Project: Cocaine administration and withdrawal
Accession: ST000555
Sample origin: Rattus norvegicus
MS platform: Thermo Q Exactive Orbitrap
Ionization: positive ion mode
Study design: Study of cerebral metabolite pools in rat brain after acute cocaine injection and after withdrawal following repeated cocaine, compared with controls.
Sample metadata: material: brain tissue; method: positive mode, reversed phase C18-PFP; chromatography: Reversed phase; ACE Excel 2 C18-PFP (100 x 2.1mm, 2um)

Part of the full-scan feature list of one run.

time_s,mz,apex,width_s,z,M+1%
133,193.2,5.9e4,2,-,-
133,402.9,4.3e4,1,-,-
133,269.9,3.5e4,3,-,-
133,191.2,2.8e4,2,-,-
133,653.0,2.7e4,3,1,37
133,301.3,5.0e4,3,-,-
133,250.2,2.4e4,2,-,-
133,83.0,3.2e4,3,-,-
133,825.0,2.9e4,2,-,-
133,318.1,2.7e4,3,-,-
134,117.2,8.0e4,3,-,-
134,819.3,7.3e4,2,-,-
134,264.8,5.2e4,2,-,-
134,397.8,4.0e4,1,-,-
134,349.0,3.8e4,3,-,-
134,918.9,3.4e4,2,-,-
134,281.1,1.2e5,2,1,16
134,431.0,1.0e5,2,1,44
134,426.9,5.2e4,2,-,-
134,443.1,3.8e4,2,-,-
134,338.9,2.8e4,2,-,-
134,642.3,2.8e4,4,-,-
134,508.6,2.8e4,3,-,-
134,372.9,2.7e4,3,-,-
134,869.8,2.7e4,2,-,-
134,317.8,2.6e4,3,-,-
134,134.2,2.5e4,2,-,-
135,223.2,9.9e4,2,-,-
135,350.7,3.7e4,2,1,32
135,164.1,4.9e4,2,-,-
135,509.3,2.9e4,2,-,-
135,456.5,5.5e4,2,-,-
135,553.2,5.2e4,2,-,-
135,147.2,3.8e4,2,-,-
136,337.1,2.4e4,4,-,-
136,203.1,2.5e4,5,-,-
137,295.1,5.2e4,2,-,-
137,442.0,3.3e4,2,-,-
137,494.9,9.5e4,2,1,12
137,596.6,3.2e4,2,-,-
138,95.2,4.1e4,2,-,-
138,452.8,2.6e4,3,-,-
138,301.3,1.0e5,3,-,-
138,229.2,4.3e4,6,-,-
138,302.3,4.2e4,2,-,-
138,764.2,3.7e4,2,-,-
138,611.7,3.2e4,3,-,-
138,650.7,2.4e4,3,-,-
139,361.7,8.9e4,3,-,-
139,133.1,7.0e4,3,-,-
139,150.1,4.8e4,3,-,-
139,448.1,3.3e4,2,-,-
139,722.2,3.3e4,3,1,29
139,354.1,2.7e4,3,-,-
139,491.7,2.6e4,3,-,-
139,500.0,2.8e4,3,-,-
140,524.8,2.9e4,4,1,40
140,389.3,2.5e4,3,1,38
140,95.6,9.2e4,2,-,-
140,583.6,3.6e4,2,-,-
140,292.4,2.9e4,2,-,-
140,252.2,2.4e4,2,-,-
141,300.3,8.7e4,2,-,-
141,582.6,5.6e4,2,-,-
141,363.2,5.2e4,3,-,-
141,253.3,3.2e4,7,-,-
141,683.8,2.9e4,4,-,-
141,574.0,2.4e4,2,-,-
141,483.9,4.3e4,4,-,-
141,364.3,3.2e4,2,1,28
141,221.2,3.0e4,8,-,-
141,206.1,9.5e4,2,-,-
141,282.1,2.6e4,2,-,-
141,189.0,2.5e4,3,-,-
142,306.3,5.8e4,2,-,-
142,226.0,4.3e4,3,-,-
142,356.1,4.3e4,2,-,-
142,243.0,2.8e4,3,-,-
142,444.2,2.7e4,8,-,-
142,479.8,1.0e5,2,-,-
142,639.3,6.1e4,2,-,-
142,571.8,2.9e4,3,1,56
143,176.1,6.4e4,2,-,-
143,295.1,6.3e4,2,-,-
143,159.1,4.7e4,3,-,-
143,172.1,5.5e4,2,-,-
143,488.0,4.2e4,2,1,34
143,720.4,4.2e4,2,-,-
143,137.2,4.0e4,3,-,-
143,576.7,3.8e4,4,1,32
143,168.3,2.8e4,11,-,-
143,577.9,2.6e4,2,1,51
143,426.2,2.5e4,3,-,-
144,87.2,6.4e4,18,-,-
144,214.0,3.0e4,3,-,-
144,458.4,2.7e4,7,-,-
144,440.9,4.3e4,2,-,-
144,144.2,3.0e4,6,-,-
144,146.2,1.1e5,2,-,-
144,292.3,2.8e4,2,-,-
